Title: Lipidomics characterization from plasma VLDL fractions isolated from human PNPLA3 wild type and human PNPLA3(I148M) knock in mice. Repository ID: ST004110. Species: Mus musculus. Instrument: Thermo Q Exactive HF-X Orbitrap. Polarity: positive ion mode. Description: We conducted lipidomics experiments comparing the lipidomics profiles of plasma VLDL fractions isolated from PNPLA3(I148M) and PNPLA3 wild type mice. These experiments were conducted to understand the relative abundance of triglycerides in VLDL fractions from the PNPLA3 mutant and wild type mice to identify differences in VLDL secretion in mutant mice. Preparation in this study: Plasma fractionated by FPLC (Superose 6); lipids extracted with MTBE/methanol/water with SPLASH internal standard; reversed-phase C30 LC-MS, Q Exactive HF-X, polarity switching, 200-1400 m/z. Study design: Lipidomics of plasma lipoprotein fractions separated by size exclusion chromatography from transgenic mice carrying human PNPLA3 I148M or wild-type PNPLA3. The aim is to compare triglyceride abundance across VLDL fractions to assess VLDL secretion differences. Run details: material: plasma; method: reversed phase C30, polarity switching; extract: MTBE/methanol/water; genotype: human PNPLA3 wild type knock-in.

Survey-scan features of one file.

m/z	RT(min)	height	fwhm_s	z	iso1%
254.1609	14.11	1.7e5	361	-	-
309.2033	14.11	1.5e5	83	-	-
601.4720	14.11	1.4e5	89	-	-
323.1455	14.11	1.4e5	42	-	-
268.1021	14.11	1.3e5	46	-	-
725.6886	14.11	1.3e5	11	-	-
392.2878	14.11	1.3e5	36	-	-
740.5786	14.11	1.3e5	13	-	-
293.2698	14.11	1.2e5	11	-	-
224.9340	14.11	1.2e5	7	-	-
323.2190	14.12	1.5e5	42	-	-
726.6110	14.12	1.5e5	26	-	-
478.4817	14.12	1.4e5	32	-	-
746.6616	14.12	1.4e5	11	-	-
585.4771	14.12	1.4e5	84	-	-
333.2397	14.12	1.3e5	17	-	-
295.2491	14.12	1.3e5	19	-	-
393.3333	14.12	1.2e5	7	-	-
798.6011	14.14	1.5e5	9	-	-
321.2037	14.14	1.4e5	18	-	-
743.6778	14.14	1.4e5	19	-	-
760.5048	14.15	2.9e5	10	1	45
343.1540	14.15	1.9e5	248	-	-
337.2345	14.15	1.8e5	72	-	-
340.3322	14.15	1.1e5	3	-	-
221.1759	14.18	1.9e5	84	-	-
751.6335	14.20	1.3e5	9	-	-
302.2337	14.20	1.3e5	24	-	-
270.1559	14.20	1.2e5	22	-	-
267.1568	14.21	1.6e5	243	-	-
325.1982	14.21	1.6e5	76	-	-
783.6375	14.23	1.8e5	8	-	-
255.0750	14.23	1.5e5	74	-	-
667.6625	14.23	1.2e5	14	-	-
215.2200	14.23	1.2e5	13	-	-
665.4607	14.23	1.2e5	10	-	-
243.1564	14.24	2.6e5	104	-	-
255.1450	14.24	1.5e5	78	-	-
276.1067	14.26	2.0e5	72	-	-
283.2128	14.26	1.5e5	48	-	-
331.0315	14.26	1.3e5	8	-	-
235.1915	14.26	1.2e5	16	-	-
240.1807	14.26	1.2e5	8	-	-
639.4960	14.27	1.5e5	4	-	-
226.0992	14.27	1.4e5	65	-	-
311.2557	14.27	1.4e5	64	-	-
717.6143	14.29	1.4e5	59	-	-
457.2773	14.30	2.0e5	72	-	-
343.0449	14.30	1.6e5	63	-	-
231.1200	14.30	1.5e5	66	-	-
293.2698	14.30	1.4e5	10	-	-
297.1670	14.30	1.4e5	63	-	-
532.4399	14.31	1.8e5	11	-	-
224.1501	14.33	1.6e5	51	-	-
277.0693	14.33	1.6e5	47	-	-
240.1530	14.33	1.4e5	44	-	-
280.1760	14.33	1.3e5	67	-	-
390.2979	14.33	1.1e5	5	-	-
537.3951	14.34	2.7e5	10	-	-
275.1237	14.34	2.3e5	67	-	-
222.1348	14.34	1.3e5	65	-	-
475.4627	14.34	1.2e5	11	-	-
725.6879	14.36	1.7e5	16	-	-
759.6738	14.36	1.6e5	23	-	-
202.9025	14.36	1.5e5	9	-	-
743.6778	14.36	1.4e5	7	-	-
668.6180	14.36	1.4e5	30	-	-
266.1475	14.36	1.4e5	18	-	-
277.2019	14.36	1.3e5	59	-	-
251.1252	14.36	1.3e5	8	-	-
202.6457	14.37	4.1e5	11	-	-
202.6518	14.37	2.9e5	11	-	-
770.6903	14.37	1.6e5	32	-	-
707.4919	14.37	1.5e5	11	-	-
227.1005	14.37	1.5e5	67	-	-
424.7777	14.37	1.4e5	5	-	-
224.9317	14.37	1.4e5	30	-	-
339.2139	14.37	1.3e5	67	-	-
205.0748	14.37	1.3e5	18	-	-
333.2396	14.37	1.2e5	11	-	-
559.5180	14.39	2.6e5	10	1	48
202.8965	14.39	2.0e5	11	-	-
757.6230	14.39	1.9e5	8	-	-
814.7147	14.39	1.5e5	25	-	-
751.6330	14.39	1.4e5	7	-	-
295.2241	14.39	1.4e5	20	-	-
381.1494	14.39	1.2e5	11	-	-
537.5361	14.40	4.1e5	13	1	42
810.6733	14.40	2.1e5	4	-	-
564.5365	14.40	1.3e5	8	-	-
730.6837	14.40	1.3e5	9	-	-
228.1457	14.40	1.3e5	3	-	-
275.2774	14.43	1.2e5	19	-	-
837.6225	14.46	4.9e5	18	1	25
1113.9696	14.46	1.8e5	12	-	-
577.5132	14.46	1.5e5	55	-	-
667.6623	14.46	1.2e5	11	-	-
214.1801	14.46	1.2e5	16	-	-
665.5994	14.48	2.3e5	4	-	-
983.9940	14.48	1.8e5	5	-	-
999.8890	14.48	1.7e5	11	-	-
1053.9271	14.48	1.4e5	6	-	-
338.2174	14.48	1.3e5	41	-	-
331.2087	14.48	1.3e5	6	-	-
240.1706	14.48	1.2e5	15	-	-
1067.9445	14.49	3.3e5	9	-	-
561.5721	14.49	1.4e5	11	-	-
246.2220	14.49	1.4e5	8	-	-
429.3189	14.49	1.4e5	25	-	-
313.9962	14.49	1.2e5	13	-	-
1068.9426	14.50	5.7e5	10	1	66
245.9632	14.50	2.7e5	8	2	40
1096.9714	14.50	2.2e5	7	1	73
1112.9677	14.50	2.1e5	8	-	-
497.4246	14.50	2.0e5	276	-	-
245.9712	14.50	1.8e5	6	-	-
408.3322	14.50	1.7e5	65	-	-
246.2141	14.50	1.7e5	7	-	-
251.4588	14.50	1.6e5	9	-	-
293.2699	14.50	1.3e5	7	-	-
281.2334	14.50	1.2e5	15	-	-
1003.8416	14.52	5.6e5	12	1	60
1041.9287	14.52	4.9e5	10	-	-
981.8603	14.52	4.1e5	10	1	75
1158.0122	14.52	2.7e5	10	1	115
998.8871	14.52	2.6e5	9	-	-
1007.9427	14.52	2.5e5	8	-	-
211.0926	14.52	1.9e5	235	-	-
344.0470	14.52	1.8e5	164	-	-
224.9335	14.52	1.7e5	43	-	-
961.8920	14.52	1.7e5	7	-	-
215.1755	14.52	1.4e5	24	-	-
1021.9599	14.52	1.3e5	6	-	-
1022.9608	14.55	1.9e5	12	-	-
1051.9719	14.56	2.7e5	8	1	60
213.1710	14.56	1.6e5	114	-	-
266.1967	14.56	1.3e5	12	-	-
1008.9511	14.58	2.5e5	9	-	-
294.2279	14.58	1.3e5	10	-	-
512.3013	14.58	1.3e5	11	-	-
379.0137	14.59	5.3e5	8	-	-
275.1168	14.59	2.5e5	5	-	-
256.0868	14.59	2.5e5	45	-	-
339.0515	14.59	1.4e5	57	-	-
1048.9741	14.61	1.6e5	8	-	-
637.6251	14.61	1.4e5	26	-	-
679.6351	14.61	1.3e5	45	-	-
689.6430	14.61	1.3e5	13	-	-
478.4813	14.61	1.2e5	10	-	-
432.2806	14.62	1.7e5	153	-	-
203.1503	14.62	1.4e5	6	-	-
329.0291	14.62	1.4e5	22	-	-
293.2087	14.62	1.3e5	8	-	-
430.3643	14.62	1.3e5	18	-	-
248.0454	14.62	1.2e5	15	-	-
275.2775	14.62	1.2e5	16	-	-
223.0700	14.62	1.2e5	11	-	-
759.6734	14.64	1.5e5	16	-	-
717.6144	14.64	1.5e5	5	-	-
725.6885	14.64	1.4e5	16	-	-
770.6909	14.64	1.4e5	15	-	-
266.1475	14.64	1.2e5	29	-	-
246.2428	14.65	1.8e5	35	-	-
233.1537	14.67	1.4e5	30	-	-
560.5252	14.70	2.3e5	20	-	-
577.5128	14.70	1.2e5	9	-	-
647.5592	14.71	3.9e5	13	1	41
625.5773	14.71	1.5e5	13	-	-
564.5364	14.71	1.3e5	24	-	-
405.1257	14.71	1.2e5	4	-	-
343.0449	14.71	1.2e5	17	-	-
321.2644	14.73	1.2e5	8	-	-
684.5568	14.74	3.4e5	7	1	50
578.5708	14.74	1.3e5	17	-	-
665.5997	14.77	1.5e5	23	-	-
268.1021	14.77	1.3e5	24	-	-
240.1899	14.77	1.1e5	33	-	-
293.1722	14.80	1.5e5	93	-	-
372.2802	14.80	1.3e5	26	-	-
476.3068	14.83	1.3e5	7	-	-
339.2138	14.85	1.3e5	16	-	-
381.3404	14.85	1.3e5	12	-	-
364.3054	14.85	1.2e5	22	-	-
848.6184	14.86	1.6e5	9	-	-
323.1454	14.86	1.3e5	51	-	-
291.2536	14.88	1.3e5	32	-	-
601.4720	14.89	1.3e5	7	-	-
255.1449	14.89	1.3e5	22	-	-
744.5545	14.91	5.8e5	9	1	41
274.2014	14.91	1.6e5	189	-	-
824.6165	14.91	1.3e5	9	-	-
229.1047	14.92	1.3e5	6	-	-
532.5302	14.95	1.8e5	27	-	-
271.1764	14.95	1.2e5	16	-	-
245.1720	14.97	1.8e5	70	-	-
790.5894	14.97	1.4e5	20	-	-
645.4984	14.97	1.2e5	26	-	-
774.6013	15.00	3.9e5	14	1	55
293.2087	15.00	1.2e5	39	-	-
313.9962	15.00	1.1e5	15	-	-
811.2488	15.01	1.5e5	4	1	83
297.2034	15.01	1.5e5	81	-	-
313.1167	15.01	1.4e5	141	-	-
266.1966	15.01	1.3e5	73	-	-
256.1907	15.01	1.3e5	22	-	-
785.2335	15.03	5.1e5	6	1	57
836.6173	15.03	3.4e5	12	1	42
585.4773	15.03	1.2e5	67	-	-
429.3191	15.03	1.1e5	6	-	-
333.2398	15.04	1.4e5	111	-	-
475.4626	15.04	1.2e5	47	-	-
542.4268	15.04	1.2e5	33	-	-
487.3608	15.04	1.2e5	8	-	-
339.0516	15.04	1.2e5	7	-	-
228.1168	15.06	1.2e5	25	-	-
776.5594	15.07	3.9e5	7	1	63
820.6235	15.08	1.7e5	13	-	-
280.1761	15.08	1.3e5	52	-	-
744.6735	15.10	1.4e5	27	-	-
258.1561	15.10	1.3e5	34	-	-
226.0121	15.15	3.1e5	5	-	-
800.6168	15.15	1.9e5	13	-	-
215.1755	15.15	1.1e5	21	-	-
660.5565	15.17	2.4e5	6	1	50
203.1503	15.17	1.4e5	122	-	-
746.6065	15.19	5.6e5	15	1	50
414.2698	15.19	1.2e5	24	-	-
204.1239	15.21	1.2e5	20	-	-
665.5997	15.22	1.4e5	26	-	-
341.1570	15.22	1.2e5	19	-	-
720.5902	15.24	2.7e5	13	-	-
824.6169	15.27	4.3e5	12	1	56
329.0291	15.28	1.3e5	59	-	-
302.2337	15.29	1.3e5	40	-	-
378.3209	15.31	1.2e5	14	-	-
307.2490	15.32	1.3e5	70	-	-
726.6111	15.32	1.2e5	27	-	-
215.2200	15.32	1.2e5	13	-	-
285.2981	15.34	1.2e5	10	-	-
226.0121	15.34	1.2e5	11	-	-
778.5754	15.36	4.2e5	7	1	57
277.0693	15.36	1.4e5	75	-	-
271.1765	15.36	1.2e5	6	-	-
223.0700	15.37	1.3e5	24	-	-
281.1722	15.38	1.5e5	146	-	-
267.1929	15.38	1.2e5	22	-	-
246.2427	15.38	1.2e5	48	-	-
228.1456	15.43	1.3e5	56	-	-
295.2242	15.44	1.3e5	34	-	-
240.1706	15.46	1.4e5	54	-	-
752.5595	15.47	2.2e5	7	-	-
202.1380	15.49	1.9e5	385	-	-
421.3519	15.49	1.6e5	49	-	-
790.5891	15.49	1.3e5	26	-	-
216.1457	15.49	1.2e5	34	-	-
270.1558	15.49	1.1e5	18	-	-
838.6329	15.50	1.5e5	11	-	-
796.6217	15.52	2.9e5	11	1	57
243.0194	15.53	1.9e5	213	-	-
610.5414	15.56	2.6e5	7	1	52
339.2140	15.56	1.2e5	28	-	-
521.4545	15.58	1.4e5	12	-	-
641.5121	15.59	3.0e5	6	1	46
428.3886	15.59	1.3e5	12	-	-
335.2190	15.59	1.2e5	7	-	-
275.2774	15.59	1.2e5	11	-	-
241.0696	15.61	1.2e5	62	-	-
356.2853	15.63	1.5e5	83	-	-
343.0449	15.63	1.3e5	56	-	-
1072.9431	15.63	1.2e5	14	-	-
1011.9074	15.65	2.2e5	12	1	98
1033.8892	15.65	1.7e5	11	1	69
452.3582	15.65	1.4e5	84	-	-
372.2802	15.65	1.2e5	37	-	-
679.6352	15.65	1.1e5	33	-	-
323.2190	15.66	1.4e5	75	-	-
215.1755	15.66	1.3e5	27	-	-
219.1450	15.69	2.7e5	386	-	-
311.2557	15.69	1.4e5	78	-	-
364.3055	15.71	1.4e5	45	-	-
405.1255	15.72	1.5e5	51	-	-
393.3345	15.75	1.7e5	35	-	-
754.5751	15.77	2.6e5	7	1	51
282.1175	15.77	1.2e5	4	-	-
772.6219	15.78	2.0e5	13	-	-
605.5989	15.78	1.8e5	146	-	-
228.1168	15.78	1.3e5	32	-	-
658.6253	15.80	5.5e5	11	1	46
759.6382	15.80	5.3e5	11	1	52
621.6296	15.80	2.2e5	11	-	-
248.1241	15.80	1.7e5	202	-	-
723.5140	15.80	1.5e5	32	-	-
293.1968	15.80	1.2e5	24	-	-
641.5982	15.81	3.8e5	11	1	61
541.4510	15.81	1.7e5	70	-	-
730.6602	15.81	1.4e5	5	-	-
643.6105	15.83	1.9e5	8	-	-
279.1574	15.84	1.2e5	16	-	-
313.1982	15.86	1.5e5	72	-	-
366.1394	15.87	1.6e5	149	-	-
632.5823	15.87	1.3e5	11	-	-
550.5393	15.90	2.1e5	223	-	-
222.1348	15.90	1.6e5	54	-	-
770.6904	15.90	1.5e5	19	-	-
223.0700	15.90	1.4e5	34	-	-
291.2537	15.90	1.3e5	52	-	-
987.8946	15.90	1.3e5	14	-	-
340.3322	15.90	1.3e5	27	-	-
235.1915	15.90	1.2e5	17	-	-
221.1012	15.90	1.1e5	17	-	-
277.2021	15.91	1.6e5	11	-	-
665.5989	15.91	1.6e5	40	-	-
262.1131	15.93	1.9e5	338	-	-
313.1619	15.93	1.5e5	165	-	-
1008.8674	15.93	1.3e5	10	-	-
299.2581	15.94	3.4e5	6	-	-
346.3331	15.94	3.4e5	6	-	-
570.5471	15.94	2.5e5	5	-	-
786.6868	15.94	1.8e5	13	-	-
626.5142	15.94	1.7e5	4	-	-
747.5234	15.94	1.6e5	16	-	-
746.6618	15.94	1.6e5	11	-	-
414.2696	15.94	1.4e5	37	-	-
309.1305	15.94	1.4e5	107	-	-
748.5219	15.94	1.3e5	14	-	-
536.5051	15.94	1.3e5	27	-	-
406.2928	15.94	1.2e5	6	-	-
390.2979	15.94	1.2e5	11	-	-
725.6883	15.96	1.6e5	14	-	-
551.2410	15.96	1.3e5	47	-	-
211.1442	15.96	1.2e5	8	-	-
293.2087	15.96	1.2e5	26	-	-
589.6037	15.96	1.1e5	10	-	-
726.6104	15.97	1.3e5	14	-	-
541.4511	15.99	1.3e5	8	-	-
730.5752	16.00	1.9e5	5	-	-
453.3982	16.00	1.7e5	106	-	-
542.4268	16.00	1.4e5	114	-	-
212.1758	16.00	1.3e5	24	-	-
475.4627	16.00	1.2e5	24	-	-
233.1536	16.00	1.2e5	20	-	-
790.5891	16.02	1.3e5	55	-	-
413.3238	16.02	1.2e5	9	-	-
295.2128	16.03	1.7e5	140	-	-
295.2491	16.03	1.3e5	23	-	-
264.1811	16.03	1.2e5	18	-	-
546.2858	16.03	1.2e5	19	-	-
240.1706	16.03	1.2e5	31	-	-
815.6360	16.05	2.4e5	15	-	-
331.2090	16.05	1.4e5	11	-	-
381.1494	16.05	1.2e5	11	-	-
263.1865	16.05	1.2e5	11	-	-
425.2872	16.06	2.0e5	316	-	-
240.1899	16.06	1.3e5	26	-	-
294.2277	16.06	1.1e5	14	-	-
535.5023	16.08	3.6e5	241	-	-
838.6329	16.08	2.7e5	10	-	-
222.1348	16.08	1.3e5	85	-	-
488.5041	16.09	1.3e5	16	-	-
344.0471	16.09	1.3e5	33	-	-
282.1174	16.09	1.1e5	19	-	-
339.0515	16.10	1.5e5	57	-	-
668.6181	16.10	1.2e5	18	-	-
288.9219	16.12	2.5e5	337	-	-
839.6361	16.12	1.6e5	8	-	-
266.1476	16.12	1.4e5	49	-	-
679.6353	16.13	1.4e5	77	-	-
227.2117	16.13	1.2e5	36	-	-
295.2243	16.15	1.3e5	33	-	-
209.1648	16.15	1.2e5	110	-	-
859.2524	16.16	5.4e5	6	1	80
885.2680	16.18	3.2e5	6	1	73
903.2786	16.18	2.0e5	5	1	88
587.5496	16.19	5.1e5	11	1	39
378.3212	16.19	1.4e5	13	-	-
381.3404	16.19	1.3e5	20	-	-
293.2086	16.19	1.2e5	9	-	-
429.3189	16.21	1.5e5	24	-	-
256.0870	16.21	1.3e5	64	-	-
301.1260	16.21	1.2e5	7	-	-
257.1723	16.22	1.7e5	289	-	-
343.0450	16.22	1.2e5	12	-	-
229.1046	16.24	1.2e5	71	-	-
311.1448	16.25	1.4e5	15	-	-
258.1561	16.25	1.2e5	31	-	-
814.6319	16.28	4.2e5	12	-	-
541.4510	16.28	1.4e5	26	-	-
585.4774	16.28	1.3e5	26	-	-
381.1494	16.28	1.3e5	9	-	-
313.1982	16.32	1.8e5	161	-	-
294.2277	16.32	1.3e5	8	-	-
214.1801	16.34	1.2e5	12	-	-
254.1693	16.35	1.2e5	11	-	-
227.2118	16.37	1.3e5	25	-	-
365.1925	16.37	1.2e5	11	-	-
277.2020	16.37	1.1e5	17	-	-
799.6695	16.38	5.6e5	11	1	58
712.6094	16.38	4.1e5	10	1	44
717.5644	16.40	3.1e5	10	1	44
489.4783	16.40	1.4e5	39	-	-
